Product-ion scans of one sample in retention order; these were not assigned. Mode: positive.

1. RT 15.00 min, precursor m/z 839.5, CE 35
MZ: 410.2, 430.9, 452.2, 565.3, 598.4, 665.5, 667.5, 693.4, 702.8, 711.5, 724.7, 795.6, 809.4, 810.1, 815.0, 816.4, 817.7, 820.0, 820.7, 821.5, 822.4, 824.7
Height: 22, 32, 25, 40, 98, 36, 23, 71, 42, 999, 49, 44, 64, 21, 38, 35, 48, 36, 42, 120, 40, 24

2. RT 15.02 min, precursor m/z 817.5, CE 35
MZ: 370.1, 371.2, 388.4, 412.5, 430.2, 481.3, 499.4, 517.3, 540.4, 543.4, 544.9, 558.4, 609.3, 626.4, 635.4, 636.5, 643.5, 645.4, 653.4, 654.6, 671.4, 680.8, 689.4, 702.8, 719.4, 760.1, 781.4, 789.2, 791.6, 792.6, 796.3, 798.9, 799.6, 800.9, 802.3, 804.1
Height: 111, 73, 93, 71, 103, 71, 183, 164, 163, 130, 73, 149, 68, 60, 122, 101, 118, 147, 474, 101, 578, 87, 167, 244, 70, 64, 122, 92, 78, 94, 243, 259, 999, 480, 657, 58

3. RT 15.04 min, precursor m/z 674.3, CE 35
MZ: 559.8, 581.0, 612.3, 613.4, 614.3, 617.1, 624.8, 625.7, 630.4, 638.5, 654.3, 655.2, 656.3, 657.5, 664.8
Height: 57, 48, 50, 48, 26, 33, 28, 29, 999, 29, 21, 30, 397, 55, 24

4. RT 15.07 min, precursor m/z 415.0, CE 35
MZ: 300.9, 320.8, 326.9, 344.1, 344.8, 396.2, 397.2, 399.2, 405.3, 406.3
Height: 153, 43, 999, 21, 104, 53, 112, 39, 79, 28

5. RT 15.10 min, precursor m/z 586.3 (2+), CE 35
MZ: 175.1, 463.5, 472.0, 474.4, 481.8, 482.5, 491.8, 493.2, 493.9, 499.1, 518.3, 519.7, 520.5, 528.4, 529.1, 547.1, 555.8, 556.6, 562.7, 563.7, 564.5, 567.2, 568.1, 569.0, 575.2, 576.8, 577.7, 578.6, 690.3, 882.5, 969.7, 997.6, 998.5, 1015.5
Height: 45, 21, 24, 25, 21, 67, 28, 59, 22, 55, 22, 70, 55, 92, 999, 59, 35, 93, 26, 27, 23, 30, 122, 141, 21, 176, 397, 24, 49, 54, 31, 226, 108, 21

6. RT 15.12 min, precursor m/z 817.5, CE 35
MZ: 370.3, 371.3, 388.2, 412.3, 430.3, 464.4, 481.3, 482.3, 499.4, 517.4, 540.4, 543.4, 545.0, 558.5, 609.6, 627.5, 635.4, 636.4, 643.5, 645.3, 653.4, 654.6, 671.4, 681.0, 689.5, 702.7, 722.9, 759.8, 781.4, 782.6, 797.8, 799.1, 799.7, 800.6, 801.9, 802.6
Height: 50, 130, 105, 98, 90, 52, 54, 47, 197, 167, 94, 158, 91, 148, 74, 102, 149, 126, 90, 147, 472, 164, 753, 111, 267, 242, 61, 97, 74, 144, 242, 438, 999, 125, 363, 177

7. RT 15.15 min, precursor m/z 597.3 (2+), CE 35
MZ: 451.0, 482.2, 483.0, 501.1, 502.8, 504.2, 510.1, 519.5, 524.8, 530.8, 531.5, 540.1, 545.4, 548.5, 552.5, 553.2, 557.8, 558.6, 565.0, 567.3, 568.0, 570.9, 573.6, 575.6, 578.5, 579.2, 580.1, 582.4, 583.0, 586.6, 587.7, 588.6, 589.6, 690.5, 1019.4, 1037.5
Height: 55, 28, 48, 31, 61, 63, 129, 126, 28, 129, 81, 927, 30, 26, 30, 28, 41, 58, 25, 347, 155, 33, 106, 50, 60, 176, 272, 78, 31, 45, 217, 999, 42, 50, 33, 34

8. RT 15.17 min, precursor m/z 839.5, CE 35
MZ: 452.3, 565.4, 580.4, 598.5, 665.4, 667.5, 693.4, 702.8, 711.4, 724.8, 795.6, 819.9, 821.5, 822.7, 823.5
Height: 20, 32, 20, 93, 41, 31, 57, 22, 999, 31, 58, 32, 171, 41, 49

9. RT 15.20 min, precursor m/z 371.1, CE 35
MZ: 129.2, 147.0, 259.0, 277.0, 282.2, 352.3, 353.0, 355.0, 361.0, 361.9
Height: 24, 31, 21, 25, 32, 45, 110, 999, 41, 76

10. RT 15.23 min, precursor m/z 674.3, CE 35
MZ: 476.3, 559.6, 612.4, 613.4, 614.5, 630.4, 639.3, 654.5, 655.7, 656.5, 657.5
Height: 25, 30, 52, 46, 31, 999, 23, 22, 82, 264, 69

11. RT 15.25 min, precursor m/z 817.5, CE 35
MZ: 370.3, 371.3, 388.4, 412.3, 430.3, 481.4, 498.8, 499.5, 517.4, 523.4, 525.2, 540.4, 542.9, 543.5, 558.4, 609.2, 610.3, 627.6, 635.4, 636.4, 643.4, 645.5, 653.4, 654.6, 671.4, 680.9, 689.5, 702.8, 764.5, 781.4, 782.6, 797.4, 798.6, 799.6, 800.6, 803.2
Height: 97, 132, 90, 111, 142, 114, 83, 149, 164, 70, 72, 121, 60, 106, 168, 61, 69, 79, 183, 149, 119, 111, 500, 96, 716, 63, 237, 167, 74, 116, 105, 125, 157, 999, 149, 123

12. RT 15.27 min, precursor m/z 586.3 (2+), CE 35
MZ: 175.0, 450.2, 471.9, 474.4, 482.5, 484.7, 493.1, 494.0, 499.0, 507.0, 518.1, 520.0, 529.0, 547.1, 555.0, 556.2, 556.9, 562.5, 563.7, 567.1, 567.8, 568.7, 569.5, 571.6, 576.0, 577.3, 578.0, 690.5, 698.4, 860.4, 882.5, 969.6, 980.7, 997.0, 997.6, 998.6
Height: 36, 30, 22, 23, 56, 29, 73, 40, 36, 24, 40, 92, 999, 32, 24, 106, 35, 28, 24, 31, 57, 192, 64, 25, 76, 348, 205, 53, 21, 22, 60, 27, 21, 20, 185, 78

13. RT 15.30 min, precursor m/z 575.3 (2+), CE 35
MZ: 266.2, 306.1, 312.3, 324.3, 383.3, 414.0, 452.3, 460.9, 473.6, 481.0, 482.3, 483.1, 500.6, 508.7, 518.0, 523.6, 536.0, 539.3, 544.2, 545.1, 553.1, 553.9, 556.7, 557.6, 558.6, 565.6, 566.6, 567.4, 611.3, 678.6, 698.4, 699.4, 826.5, 827.6, 975.5, 976.6
Height: 91, 207, 54, 216, 94, 53, 192, 208, 93, 106, 718, 308, 51, 53, 839, 50, 184, 86, 83, 72, 52, 56, 261, 465, 200, 266, 931, 69, 155, 58, 999, 265, 524, 191, 95, 56

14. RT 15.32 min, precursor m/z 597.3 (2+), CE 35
MZ: 451.2, 461.0, 482.5, 483.4, 502.4, 503.1, 504.3, 510.0, 519.2, 520.0, 530.8, 531.4, 539.5, 540.2, 551.3, 558.3, 559.1, 564.7, 567.3, 568.0, 573.3, 574.0, 575.2, 576.4, 577.8, 578.8, 579.6, 580.5, 581.6, 582.6, 586.8, 588.2, 588.9, 589.6, 690.4, 1037.6
Height: 53, 51, 65, 53, 48, 74, 69, 146, 120, 53, 95, 138, 113, 999, 40, 93, 44, 41, 358, 169, 112, 82, 96, 42, 53, 199, 415, 135, 43, 100, 47, 946, 358, 46, 51, 43

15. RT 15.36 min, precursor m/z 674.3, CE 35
MZ: 476.3, 612.4, 613.4, 614.5, 630.4, 638.4, 639.4, 655.6, 656.4, 657.4
Height: 24, 58, 45, 36, 999, 26, 25, 52, 222, 56

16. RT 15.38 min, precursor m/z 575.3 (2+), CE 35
MZ: 175.1, 248.3, 266.1, 306.1, 324.3, 383.4, 413.7, 452.1, 460.9, 473.4, 480.8, 482.4, 483.0, 500.3, 502.6, 508.9, 515.3, 517.5, 518.2, 536.1, 544.4, 545.2, 553.1, 556.1, 557.0, 557.9, 558.6, 565.6, 566.6, 567.4, 611.4, 698.4, 699.6, 826.5, 827.6, 975.7
Height: 80, 86, 71, 154, 141, 72, 103, 180, 228, 87, 179, 923, 270, 95, 78, 103, 90, 139, 974, 120, 70, 76, 73, 82, 496, 301, 113, 242, 999, 96, 135, 995, 319, 516, 105, 166

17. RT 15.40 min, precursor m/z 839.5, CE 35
MZ: 452.3, 565.4, 580.2, 598.5, 665.5, 667.5, 693.4, 711.4, 724.9, 795.6, 817.2, 821.3, 822.6, 823.2, 824.0
Height: 24, 33, 21, 96, 40, 42, 66, 999, 26, 51, 33, 155, 28, 25, 39

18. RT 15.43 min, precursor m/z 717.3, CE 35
MZ: 500.2, 518.2, 572.3, 580.9, 589.3, 602.9, 622.8, 698.7, 699.5, 700.4
Height: 54, 72, 113, 26, 999, 30, 27, 58, 118, 166

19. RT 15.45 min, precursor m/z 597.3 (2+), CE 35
MZ: 450.8, 460.8, 482.3, 483.1, 495.5, 502.9, 504.1, 509.7, 510.6, 519.5, 522.2, 525.0, 531.0, 539.8, 540.5, 552.4, 555.2, 555.9, 558.7, 561.2, 565.1, 567.2, 568.0, 570.8, 573.5, 574.7, 575.6, 578.5, 579.4, 580.2, 582.4, 587.3, 588.3, 589.1, 690.5, 1019.6
Height: 66, 62, 89, 119, 65, 135, 84, 79, 83, 204, 55, 53, 228, 941, 351, 51, 58, 72, 144, 58, 82, 476, 248, 62, 253, 71, 56, 258, 606, 303, 73, 300, 999, 520, 54, 56

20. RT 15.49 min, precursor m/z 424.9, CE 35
MZ: 158.9, 295.2, 310.9, 330.0, 331.0, 348.7, 360.4, 363.1, 367.4, 380.1, 380.9, 382.9, 383.8, 388.9, 395.4, 402.8, 405.0, 406.0, 407.0, 407.8, 409.4, 410.4, 411.3, 414.1, 415.5, 416.3, 424.9
Height: 999, 23, 79, 26, 264, 38, 57, 22, 21, 43, 69, 20, 48, 22, 34, 33, 33, 163, 208, 23, 28, 27, 23, 40, 235, 192, 33

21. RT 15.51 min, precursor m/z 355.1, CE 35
MZ: 267.0, 284.4, 285.1, 336.9, 339.1
Height: 999, 23, 117, 26, 38

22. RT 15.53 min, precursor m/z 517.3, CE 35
MZ: 240.0, 242.2, 258.1, 260.2, 331.2, 353.2, 370.4, 371.3, 388.3, 402.5, 403.1, 423.0, 473.3, 481.5, 482.4, 494.1, 495.0, 498.7, 499.4, 500.3, 507.6, 508.5
Height: 26, 20, 28, 51, 34, 34, 27, 50, 28, 25, 88, 33, 23, 46, 50, 22, 26, 196, 999, 57, 57, 80

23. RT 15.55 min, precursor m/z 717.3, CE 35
MZ: 472.3, 500.3, 518.4, 571.4, 572.3, 589.3, 603.0, 698.7, 699.4, 700.5
Height: 20, 67, 62, 23, 91, 999, 31, 56, 111, 174

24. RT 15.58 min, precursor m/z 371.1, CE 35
MZ: 129.1, 130.1, 147.0, 224.1, 259.0, 277.0, 282.2, 283.2, 299.1, 324.6, 339.5, 340.3, 352.3, 353.2, 354.4, 355.1, 361.0, 361.9
Height: 35, 21, 59, 29, 24, 32, 34, 28, 27, 31, 20, 29, 70, 162, 118, 999, 44, 72

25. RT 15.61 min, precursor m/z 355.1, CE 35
MZ: 267.0, 284.9, 337.1, 339.1
Height: 999, 137, 23, 36

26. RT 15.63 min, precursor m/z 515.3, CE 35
MZ: 158.1, 175.1, 208.0, 225.2, 242.2, 257.1, 268.0, 271.4, 274.3, 286.2, 324.4, 341.1, 367.2, 368.2, 400.9, 420.7, 436.2, 436.9, 447.4, 455.5, 457.7, 463.6, 469.4, 473.4, 480.4, 481.4, 484.6, 485.6, 492.6, 493.4, 495.7, 497.1, 498.3, 505.2, 506.1, 506.8
Height: 55, 426, 53, 128, 298, 526, 58, 57, 153, 124, 62, 220, 67, 112, 111, 214, 135, 64, 70, 59, 65, 82, 100, 62, 412, 522, 93, 50, 100, 75, 53, 650, 999, 179, 332, 162

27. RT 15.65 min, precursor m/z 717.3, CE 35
MZ: 500.2, 518.3, 571.5, 572.5, 589.3, 603.0, 698.6, 699.4, 700.4
Height: 61, 55, 35, 91, 999, 32, 40, 112, 171

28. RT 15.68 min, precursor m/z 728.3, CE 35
MZ: 426.3, 472.3, 582.3, 583.3, 600.3, 614.1, 683.5, 684.4, 698.3, 709.7, 710.5, 711.5, 719.0
Height: 25, 20, 53, 89, 999, 40, 32, 103, 31, 36, 95, 91, 25

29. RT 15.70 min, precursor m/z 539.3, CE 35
MZ: 225.1, 280.1, 282.2, 298.1, 353.2, 365.2, 381.2, 382.3, 383.3, 393.1, 394.3, 410.4, 411.3, 425.1, 426.3, 445.2, 477.4, 478.4, 479.4, 490.4, 494.1, 495.3, 503.2, 520.3, 521.3, 522.5, 529.2, 530.0, 530.9
Height: 21, 32, 144, 96, 60, 23, 38, 81, 29, 166, 45, 319, 999, 67, 22, 185, 38, 152, 123, 21, 26, 27, 23, 518, 461, 81, 79, 104, 33

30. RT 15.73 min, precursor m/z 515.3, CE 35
MZ: 158.1, 175.0, 225.2, 242.1, 257.2, 271.2, 274.2, 286.2, 323.4, 325.2, 341.2, 367.3, 368.2, 382.3, 385.3, 401.0, 402.4, 420.6, 436.3, 447.3, 455.4, 461.7, 463.1, 469.3, 471.4, 473.4, 480.4, 481.3, 492.6, 493.4, 496.4, 497.3, 498.4, 505.0, 506.0, 506.9
Height: 101, 473, 105, 379, 565, 80, 160, 61, 42, 44, 195, 103, 111, 60, 123, 52, 55, 92, 133, 47, 50, 45, 55, 71, 42, 62, 435, 494, 61, 80, 107, 469, 999, 119, 229, 69

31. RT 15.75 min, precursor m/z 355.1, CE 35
MZ: 267.0, 284.8, 337.1, 339.2
Height: 999, 127, 27, 38

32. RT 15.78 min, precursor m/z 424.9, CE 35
MZ: 159.0, 278.9, 309.9, 310.9, 330.2, 331.0, 340.5, 348.3, 349.0, 352.2, 361.4, 364.6, 375.4, 376.3, 378.3, 379.5, 380.4, 381.3, 382.4, 383.5, 389.9, 396.0, 397.1, 402.6, 406.2, 407.1, 409.3, 410.4, 411.2, 415.5, 416.3, 424.7
Height: 999, 36, 54, 78, 45, 284, 36, 22, 26, 37, 35, 21, 48, 37, 23, 20, 126, 68, 47, 41, 27, 24, 27, 48, 242, 408, 53, 31, 29, 254, 209, 37

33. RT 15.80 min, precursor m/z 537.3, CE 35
MZ: 381.3, 476.6, 477.4, 493.4, 519.3, 520.3, 527.7
Height: 221, 50, 355, 21, 999, 66, 29

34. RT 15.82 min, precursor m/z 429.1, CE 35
MZ: 315.0, 319.0, 341.0, 358.0, 358.9, 385.2, 397.4, 406.2, 406.9, 410.2, 411.0, 412.1, 419.4, 420.5
Height: 26, 60, 999, 60, 46, 23, 83, 150, 71, 36, 116, 22, 303, 61

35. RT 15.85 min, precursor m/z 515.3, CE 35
MZ: 157.3, 158.0, 175.0, 208.0, 214.0, 225.1, 242.1, 256.1, 257.2, 271.2, 274.2, 286.1, 323.3, 324.3, 325.3, 341.3, 367.2, 368.3, 382.2, 385.2, 402.4, 420.4, 436.5, 463.3, 469.3, 470.2, 473.4, 480.3, 481.3, 493.0, 496.3, 497.4, 498.4, 504.4, 505.6, 506.5
Height: 41, 87, 496, 54, 64, 135, 408, 35, 580, 93, 178, 53, 45, 44, 41, 173, 107, 85, 71, 93, 48, 46, 76, 62, 34, 35, 44, 444, 580, 41, 56, 342, 999, 32, 116, 87

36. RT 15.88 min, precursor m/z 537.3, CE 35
MZ: 381.3, 477.3, 519.3, 520.3, 528.0
Height: 210, 442, 999, 61, 26

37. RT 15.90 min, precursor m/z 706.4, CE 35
MZ: 232.0, 240.1, 257.2, 258.2, 275.2, 301.1, 319.2, 380.2, 386.2, 388.3, 404.3, 412.1, 414.1, 415.0, 432.2, 449.4, 475.4, 524.4, 542.3, 543.2, 560.4, 578.4, 591.5, 592.2, 615.4, 616.3, 646.3, 662.4, 669.9, 670.7, 671.4, 675.8, 683.8, 687.7, 688.5, 689.4
Height: 42, 25, 37, 69, 79, 172, 107, 27, 34, 87, 37, 40, 178, 32, 77, 38, 174, 32, 72, 33, 122, 92, 43, 94, 54, 66, 50, 26, 34, 47, 70, 38, 26, 102, 475, 999

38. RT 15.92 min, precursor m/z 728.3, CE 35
MZ: 582.4, 583.4, 600.3, 683.4, 684.4, 698.3, 709.7, 710.5, 711.5
Height: 52, 99, 999, 35, 104, 28, 42, 72, 67

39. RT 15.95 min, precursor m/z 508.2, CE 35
MZ: 158.0, 175.0, 187.0, 205.1, 226.3, 269.0, 287.2, 304.1, 305.2, 326.1, 334.2, 344.1, 345.3, 361.1, 412.2, 413.9, 428.7, 448.2, 450.6, 451.3, 455.4, 456.3, 463.4, 472.1, 473.2, 474.4, 477.4, 485.1, 486.5, 489.3, 490.2, 491.2, 492.4, 498.1, 498.7, 499.4
Height: 28, 286, 32, 64, 48, 37, 35, 27, 172, 43, 83, 52, 36, 35, 54, 51, 28, 31, 50, 52, 42, 78, 31, 59, 118, 142, 27, 31, 41, 82, 306, 999, 31, 90, 61, 173

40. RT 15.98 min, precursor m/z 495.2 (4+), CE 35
MZ: 222.3, 286.7, 331.4, 332.2, 442.2, 443.3, 444.5, 449.1, 457.8, 461.3, 464.0, 474.3, 475.8, 477.8, 486.2, 486.8, 554.3, 559.9, 572.4, 585.9, 590.4, 591.8, 592.6, 598.4, 601.8, 602.5, 611.4, 617.7, 630.6, 636.7, 659.5, 661.4, 666.6, 694.7, 695.5, 759.6
Height: 59, 67, 59, 88, 113, 77, 88, 441, 77, 174, 108, 69, 77, 91, 69, 119, 65, 183, 85, 74, 241, 179, 234, 999, 90, 67, 90, 215, 136, 298, 195, 93, 76, 80, 70, 116

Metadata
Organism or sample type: Homo sapiens
MS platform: Thermo LTQ XL
Preparation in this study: Sweat pooled, frozen, lyophilized; SDS-PAGE in 2 gels (175 ug peptides or 2 ug protein), slices excised, in-gel digested, reversed-phase nanoLC-MS/MS (Easy-Spray PepMap) on LTQ XL.
Fraction: gel slice C
Method: gel loaded with 2ug_Protein
Treatment: exercise on treadmill
Material: sweat
Sample: chromatography: Reversed phase; Easy-Spray PepMap 50µm x 150µm, 100Å, 2µm
Data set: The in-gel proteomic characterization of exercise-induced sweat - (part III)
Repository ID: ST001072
